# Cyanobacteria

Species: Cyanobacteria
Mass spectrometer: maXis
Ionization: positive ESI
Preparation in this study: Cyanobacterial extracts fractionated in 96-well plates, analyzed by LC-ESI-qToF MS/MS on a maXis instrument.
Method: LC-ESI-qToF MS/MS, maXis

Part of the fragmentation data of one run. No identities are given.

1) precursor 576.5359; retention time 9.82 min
major (above 25% of base peak): [116.0745,121.0990,148.0625,173.0803,203.1831,205.1676,210.1200,273.2141,285.2495,301.2557,305.1395,307.1483,308.8978,309.2581,319.1190,336.1529,356.2650,439.3267,450.2453,468.3289,494.5623,500.7839,509.3561,559.3855,565.3923,573.3296,573.8976,574.9067]

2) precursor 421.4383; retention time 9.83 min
major (above 25% of base peak): [119.0820,129.0509,137.0951,143.0883,145.0970,160.9855,179.0414,186.0848,216.1434,288.9184,289.1439,303.9865,314.2007,325.0858,342.8912,354.1947,367.8687,377.3200,402.2863,419.2692,419.3083]

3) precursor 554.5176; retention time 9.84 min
major (above 25% of base peak): [166.0948,262.2493,268.9617,283.1863,295.0917,296.2618,309.1775,316.1365,331.2205,358.2625,371.1005,372.2052,381.3120,465.3365,495.3396,510.2048,536.4975,551.3494,552.3622,552.4952,552.6198,553.0174]
minor (below 25%): [149.0981,200.9429,209.2057,301.1346,540.4744,551.5725]

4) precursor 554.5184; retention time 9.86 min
major (above 25% of base peak): [551.3873,552.3638]
minor (below 25%): [94.0672,141.0865,153.0919,156.1375,214.0829,216.9221,232.1282,253.1210,266.9616,276.1553,280.9039,314.8534,340.3506,404.2039,479.1855,511.1893,516.5295,526.2796,535.8536,537.5177,543.4432,544.3806,546.3090,551.8947,552.5775,552.8893]

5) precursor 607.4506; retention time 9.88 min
major (above 25% of base peak): [547.2705,548.2704,605.4322]
minor (below 25%): [151.1165,159.0776,179.1479,251.1812,268.9551,279.2024,336.9281,349.2020,401.9391,404.9163,460.2223,462.2381,473.2405,479.0508,481.3311,492.2630,516.2450,521.3980,549.2713,564.2711,576.2734,586.2369,590.4700,597.5983,604.4271]

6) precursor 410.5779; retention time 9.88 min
major (above 25% of base peak): [111.0054,193.1644,200.9570,223.1586,264.1247,277.1781,277.2498,279.0031,301.2935,336.3314,338.3267,341.2352,353.3189,372.1647,377.2393,408.3283]

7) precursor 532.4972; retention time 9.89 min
major (above 25% of base peak): [124.1128,149.0956,163.1106,195.1190,223.0902,284.3024,289.2251,305.2088,316.1754,320.1859,323.2516,347.2119,395.2258,436.2830,446.3775,463.2527,478.3629,495.3926,496.3098,521.4707,521.9000,527.8970,529.3140,529.5486,529.7867,529.9025,530.2036,530.3704]

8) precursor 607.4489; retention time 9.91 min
major (above 25% of base peak): [605.4379]
minor (below 25%): [121.1010,175.1463,177.0520,236.2388,265.9656,279.1916,331.2365,336.9236,349.2358,350.2365,452.3371,460.2228,462.2723,472.9047,475.3646,506.2885,534.2640,541.3979,547.2679,548.2784,569.8845,576.3781,578.9271,604.4136,604.4695,605.5319,607.4424]

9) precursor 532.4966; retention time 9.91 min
major (above 25% of base peak): [133.9310,135.0155,177.1109,221.1478,232.1302,242.1997,243.1017,264.1246,277.1846,291.1943,298.6776,381.1990,382.2720,426.8009,453.2855,453.7686,460.3919,466.3145,475.8897,481.2479,489.8236,495.3525,521.3523,529.3812,529.8185,529.8781,530.3779,530.9000]

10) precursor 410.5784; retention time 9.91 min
major (above 25% of base peak): [95.0850,167.1400,186.2204,197.1279,270.3109,310.3224,326.6732,371.1541,372.3202,376.2466,382.3381,395.1623,395.4036,408.3186,408.3468]

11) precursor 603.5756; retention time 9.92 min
major (above 25% of base peak): [226.9553,276.2016,279.1908,280.1940,349.2338,350.2274,391.3035,461.2354,547.2673,600.4153,601.4057,601.4496]
minor (below 25%): [147.1172,173.1292,177.0500,209.1048,257.1573,292.1322,346.2706,347.2188,398.8970,447.2353,462.3578,506.2718,537.9468,555.8046,595.8336,601.3540]

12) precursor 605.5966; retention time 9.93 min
major (above 25% of base peak): [279.1942,349.2332,547.2660,602.5795,603.4150]
minor (below 25%): [116.9937,137.0461,155.9983,191.1784,193.1174,225.1432,282.2810,284.2386,321.1086,349.1758,350.2446,362.9316,363.2918,400.9064,420.7267,431.9258,447.9131,474.4758,477.7885,516.3035,574.8984,602.4052,603.7376]

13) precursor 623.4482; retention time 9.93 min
major (above 25% of base peak): [107.0848,123.1172,150.1348,238.2493,279.2922,291.8908,330.1999,407.2381,408.2303,421.2166,450.2406,463.2180,476.2631,477.2286,491.2603,522.5893,545.2551,546.2548,554.1875,564.2709,565.2822,573.2302,574.2603,606.2858,620.4528,620.9114,621.3351,621.4266]

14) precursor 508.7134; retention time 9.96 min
major (above 25% of base peak): [174.0920,177.1190,188.1042,201.0867,209.1020,231.2047,254.1605,274.2143,301.2831,304.8995,306.8914,329.2498,371.1656,373.2125,374.7276,384.2432,398.2298,405.1888,422.3978,430.8184,437.8637,459.3834,492.5444,496.5846,503.6953,506.2842,506.3484,506.5558]

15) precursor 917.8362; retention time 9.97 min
major (above 25% of base peak): [91.0523,141.0936,226.9507,238.2094,238.9071,289.2386,303.1371,305.1706,336.9265,403.1647,407.1176,450.6631,454.2309,455.2322,458.2386,466.2940,475.1913,575.2373,659.2883,665.3851,762.4601,785.5207,789.9896,854.6683,899.6011,913.5026,914.9886,915.5724]

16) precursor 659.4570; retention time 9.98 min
major (above 25% of base peak): [509.1924,510.1902,527.2046,528.2124,542.2266,543.2328,627.2599,628.2625,629.2653,659.4517]
minor (below 25%): [226.2006,456.8359,523.1960,524.8299,541.2224,545.2509,567.2369,574.2193,581.2165,586.2548,595.2379,605.2664,630.2664,656.2934,656.3809,656.4183,656.4819,657.4388]

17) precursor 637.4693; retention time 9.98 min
major (above 25% of base peak): [545.2524,546.2559,563.2628,564.2678,573.2481,635.4523]
minor (below 25%): [226.9491,270.2357,459.2170,485.2391,486.2359,487.2159,491.2348,503.2404,504.2433,518.2399,519.2325,531.2623,535.2726,536.2715,547.2573,574.2545,577.2812,605.2813,606.2757,634.4668,635.4004,637.4640]

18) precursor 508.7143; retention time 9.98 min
major (above 25% of base peak): [126.0867,149.1320,158.9621,212.0876,265.1475,270.3090,284.3292,314.2397,342.1877,363.6788,373.2132,378.1789,378.3182,380.3100,408.7848,434.3732,442.1542,463.3211,475.3734,491.4633,493.3530,493.5475,494.4452,499.3685,499.8577,505.8052,506.3616,506.5486]

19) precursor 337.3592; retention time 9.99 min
major (above 25% of base peak): [109.0976,121.1032,132.9840,184.1626,240.1079,258.2817,274.8802,276.9330,279.1160,303.2285,305.2435,307.1968,307.2596,310.1472,319.2182,335.1136,335.1635,335.2112,335.2672]

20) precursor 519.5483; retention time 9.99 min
major (above 25% of base peak): [95.0850,141.0558,147.9002,206.1147,246.9294,270.2848,270.3131,271.3189,275.2600,279.2015,289.7870,294.2138,317.9113,377.1812,385.1758,386.8451,390.3477,405.3609,430.3022,449.3165,450.3378,464.5168,477.2581,481.3659,495.8753,517.2263,517.3511,517.3818]

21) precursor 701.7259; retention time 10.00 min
major (above 25% of base peak): [47.9903,179.0466,216.1404,226.9504,264.1343,278.2127,362.9203,430.9110,431.9217,446.2519,446.3277,447.3185,494.5660,498.8946,631.4514,633.4780,664.9231,665.9548,682.4301,698.4725,698.6438,698.9225,698.9771,699.4520]
minor (below 25%): [304.1425,353.9100,542.2149,624.8786]

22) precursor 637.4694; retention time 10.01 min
major (above 25% of base peak): [226.9517,362.9259,430.9164,487.2091,513.2204,535.2696,536.2871,545.2518,546.2560,563.2657,573.2493,605.2745,634.4540,635.2855,635.3890,635.4526]
minor (below 25%): [158.9636,283.2578,459.2178,460.2170,477.2247,490.2423,498.8926,503.2421,504.2448,517.2542,537.2665,547.2540]

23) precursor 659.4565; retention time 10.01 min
major (above 25% of base peak): [109.0622,191.0024,271.1622,315.1537,319.0156,496.2610,509.1989,510.1894,526.1977,527.2055,528.2070,528.2410,540.9185,541.2184,542.2359,585.2486,586.2464,627.2582,628.2635,629.2699,630.2762,657.3599,657.4368,657.4692,659.4645]
minor (below 25%): [337.2662,417.3034,548.6183]

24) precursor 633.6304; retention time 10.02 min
major (above 25% of base peak): [158.9642,226.9467,294.9276,362.9290,377.2635,430.9083,545.2535,546.2587,563.2759,573.2384,631.4447]
minor (below 25%): [69.9516,151.1434,226.8835,274.0532,279.1859,323.1836,323.2122,354.2657,375.2439,460.2200,473.1290,498.9041,535.2744,605.2753,616.3925,628.0012,630.3677]

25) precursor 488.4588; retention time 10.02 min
major (above 25% of base peak): [95.0889,122.9848,127.1099,155.0678,228.0028,237.0745,239.1439,252.1059,288.9172,293.2154,307.8668,371.3994,403.8401,421.3188,431.3430,436.7860,453.2984,456.2729,464.8214,477.3494,477.7669,478.2672,478.4586,485.8116,486.2781,486.3133,486.5091,486.8734]

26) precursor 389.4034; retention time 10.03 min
major (above 25% of base peak): [157.1013,168.0391,182.1377,240.9042,298.7914,306.2735,325.2259,341.9267,346.3042,347.3306,387.1859]

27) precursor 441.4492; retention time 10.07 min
major (above 25% of base peak): [133.0989,155.1026,158.9648,182.0814,182.1029,214.1851,226.9556,304.2639,323.2769,365.2993,371.1703,381.3200,439.3399]
minor (below 25%): [240.9012,306.8938,313.3093,326.2998,329.2392,334.3204,349.3250,422.2877,438.1347]

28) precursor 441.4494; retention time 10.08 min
major (above 25% of base peak): [365.3000]
minor (below 25%): [164.1132,227.1951,238.9192,261.1129,279.1723,281.2273,294.6882,305.9111,307.7199,324.3290,336.1742,354.2280,360.9328,372.1626,375.3939,386.0703,400.8186,401.3087,404.1037,409.3605,416.2734,426.3569,438.3260,438.5047,439.2300,439.3382,439.5053]

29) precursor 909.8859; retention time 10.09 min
major (above 25% of base peak): [122.0971,148.0405,182.9198,203.0750,226.9529,227.9545,241.1031,261.1643,317.1807,360.3320,362.9273,371.2956,410.2345,466.5400,476.3540,494.5693,522.4521,634.8745,659.4583,662.3905,667.3517,701.3070,702.8423,770.8508,771.8558,838.8323,906.8506,907.4679]

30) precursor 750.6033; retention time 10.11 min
major (above 25% of base peak): [709.3772,710.3813,711.3781,712.3796]
minor (below 25%): [189.0570,196.1342,199.1468,247.0914,294.2131,305.1732,316.0648,320.8618,481.5480,487.2190,491.8811,523.5796,656.3198,693.3506,694.3536,695.3526,710.3038,710.4829,713.3788,713.4354,716.4500,746.8506,747.4647,747.8433]

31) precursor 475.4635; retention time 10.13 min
major (above 25% of base peak): [135.0523,165.1292,195.0659,209.1132,222.0776,226.1135,279.1844,285.2421,307.2214,308.2309,331.3322,345.2454,349.2303,381.2802,393.9841,403.0841,441.3548,445.3640,457.3694,459.4225,461.3633,472.3019,473.2477,473.3360,473.4356]

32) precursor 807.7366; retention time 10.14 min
major (above 25% of base peak): [131.0862,158.9619,183.1161,226.9561,242.9277,260.0784,297.9384,334.2359,349.1605,353.1276,360.1165,385.1870,407.2798,430.9091,445.3097,470.2502,496.2115,498.3190,498.8966,569.3353,611.5304,721.4594,724.4954,761.4690,789.5010,790.4888,804.5106,805.5228]

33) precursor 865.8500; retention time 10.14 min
major (above 25% of base peak): [105.0824,131.0862,144.0847,158.9619,226.9500,259.1647,267.1272,279.2065,306.2277,308.1143,309.0230,339.2711,388.8446,413.2826,456.2467,468.3795,480.5493,485.2452,520.2846,534.3020,546.3502,599.4178,626.3808,641.4244,660.8018,667.4952,713.4516,862.5729]

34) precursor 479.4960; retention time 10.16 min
major (above 25% of base peak): [155.1469,307.2213,308.2301,337.2330,349.2328,349.3020,350.2424,351.2496,366.2520,377.2618,461.3600,462.3645,476.3270,476.3753,476.7624,477.3250]
minor (below 25%): [112.0117,179.0705,256.2970,309.2401,321.2725,352.2348,378.2733,441.3315,445.3604,451.4402,463.2523,463.3722]

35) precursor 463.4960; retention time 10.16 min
major (above 25% of base peak): [176.0744,214.2576,242.2771,243.2908,244.9759,268.1429,281.3207,288.1667,326.8745,329.2387,364.2214,367.2007,379.6504,387.4713,389.1651,404.4278,406.2372,422.9843,460.2603,460.9255,461.2620,461.3301,461.4468]

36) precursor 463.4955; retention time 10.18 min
major (above 25% of base peak): [110.0533,137.1320,167.0368,184.8919,203.1030,220.0952,226.9488,232.8862,237.2333,242.2858,251.1206,254.1249,267.2310,270.1762,270.3120,279.2018,325.2751,337.1667,346.9959,375.2468,397.2407,414.3507,460.2500,461.2494,461.3311,461.9420]

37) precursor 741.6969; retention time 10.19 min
major (above 25% of base peak): [107.1030,216.0644,226.9488,237.1352,297.1213,304.2229,306.2065,313.1744,387.2343,453.3015,454.2534,460.2590,471.2815,472.2928,472.9058,487.2850,490.2747,615.5860,665.4860,675.2859,677.4451,709.4735,710.4746,717.2452,737.5403,738.4724,738.6595,739.6638]

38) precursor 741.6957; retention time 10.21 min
major (above 25% of base peak): [223.1104,304.2196,428.2342,429.2322,439.2459,448.1521,460.2717,471.2860,484.2941,484.3904,488.4346,502.4400,503.3073,587.2672,602.4560,659.4379,659.5534,668.2658,675.2714,676.2896,676.5313,691.4525,709.4697,710.4783,710.5626,738.6525,739.6570,741.7015]

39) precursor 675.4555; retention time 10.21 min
major (above 25% of base peak): [200.1224,294.2200,388.1955,422.2917,501.2334,511.2133,513.1740,529.2507,555.2342,565.2756,571.3911,574.2675,583.2301,584.2338,585.2408,586.2519,587.2687,588.2674,600.2289,643.2469,646.4813,673.4571]
minor (below 25%): [126.1423,220.1011,479.2411,553.2217,589.2916,594.2755]

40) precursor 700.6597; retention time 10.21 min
major (above 25% of base peak): [158.9608,188.0618,226.9529,227.9451,237.1168,268.2891,280.1501,303.2160,323.1828,362.9211,402.2492,430.9109,441.2624,444.2695,445.2704,498.8998,506.7934,541.3522,566.8915,566.9338,585.3636,623.2865,625.4642,668.4442,698.3371,698.4860,698.5507,698.9815]

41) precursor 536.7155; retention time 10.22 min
major (above 25% of base peak): [495.2978,496.3049]
minor (below 25%): [122.0661,193.1888,226.9525,275.2015,279.1751,279.2250,282.3156,284.2890,306.7150,312.3615,361.7870,391.2869,439.1917,443.2500,447.7815,453.7761,461.2921,465.3180,472.8984,496.0420,497.3000,498.2919,507.2370,533.3687,533.4073,534.2554]

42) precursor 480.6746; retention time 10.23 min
major (above 25% of base peak): [175.9530,182.1349,194.0753,199.1473,212.0789,221.1833,256.3093,264.2734,273.2631,277.1084,349.2419,350.2400,352.1043,373.1423,387.4088,413.2679,414.2545,441.3350,449.2574,451.1868,470.0308,477.3449,478.4219]

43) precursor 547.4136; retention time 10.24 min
major (above 25% of base peak): [128.8430,138.1010,155.0999,243.1234,291.1922,315.1924,321.1999,373.9152,413.2634,431.2685,448.2290,459.2482,461.2719,473.1989,474.2006,475.2153,476.2151,476.2435,481.2523,488.2203,502.6106,515.2509,515.3004,520.2792,532.4553,544.5354,545.3795]
minor (below 25%): [250.8847]

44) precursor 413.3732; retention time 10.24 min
major (above 25% of base peak): [144.0777,155.0380,301.1411,359.1434,371.1605,410.4681,411.3125,411.4752]
minor (below 25%): [143.0716,218.1047,235.0900,245.0726,269.0235,303.1404,318.2945,382.2215,397.3368,404.2279]

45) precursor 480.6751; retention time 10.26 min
major (above 25% of base peak): [125.0680,145.0804,182.0735,195.1054,226.9558,239.1628,256.2970,257.1068,265.9651,266.9329,279.1298,344.8029,364.3020,374.8823,399.7686,413.2682,414.2664,415.3737,457.9072,462.0936,468.2776,473.0172,477.3466,477.3925,478.3605,478.4348,478.5377,479.1212]

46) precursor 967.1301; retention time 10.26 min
major (above 25% of base peak): [493.3526,494.5643,495.3010,495.5690]
minor (below 25%): [158.9613,163.1515,204.1032,225.1160,226.9528,369.2252,389.1621,431.2817,447.3162,450.1275,492.5512,494.3539,494.6585,495.4510,496.3033,496.5701,497.2979,498.9055,508.7190,662.3819,713.9163,783.5082,795.9119,963.6445]

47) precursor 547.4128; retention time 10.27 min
major (above 25% of base peak): [188.1481,189.0170,223.0846,270.2362,282.3135,289.2154,345.2021,413.2628,433.2060,434.2406,435.2526,447.2158,448.2622,461.2337,462.2370,476.2704,489.2625,517.2587,521.2825,522.2990,544.4792,545.3744,545.4652]
minor (below 25%): [161.1325,282.1196,320.1900,388.8521,506.2716]

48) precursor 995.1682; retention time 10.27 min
major (above 25% of base peak): [522.5949,523.6012]
minor (below 25%): [101.8627,129.0896,131.0844,226.9550,230.1413,237.0381,259.9120,304.0945,311.2596,327.2856,362.9200,372.2637,493.3600,515.3826,521.3806,524.6478,550.2889,561.3831,563.3412,613.3740,645.2924,667.3996,921.4716,992.5638,992.6988,993.6224]

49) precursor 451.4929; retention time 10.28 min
major (above 25% of base peak): [124.1152,137.0557,137.1069,163.0753,183.1033,198.9204,231.0871,241.1764,261.0190,277.2117,352.8148,385.1805,391.1902,406.2516,413.2633,414.2733,422.2145,424.3186,449.2500,449.3259,449.9292]

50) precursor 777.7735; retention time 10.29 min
major (above 25% of base peak): [201.0335,226.9488,278.2098,294.9829,301.1801,302.1804,308.1468,329.1132,350.1216,371.1624,372.1713,437.1778,455.2839,469.2836,482.3933,494.5568,522.5930,549.4726,569.3456,569.4168,571.2621,588.3016,615.7615,653.3999,681.4092,733.4914,774.5052,775.5152]

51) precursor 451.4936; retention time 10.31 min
major (above 25% of base peak): [111.1188,114.0873,138.0544,177.1245,235.2006,278.1002,372.0598,382.2921,386.2393,388.2519,403.2571,413.2650,414.2683,418.2375,419.2839,431.3974,448.2003,448.3001,449.3231,449.5323]
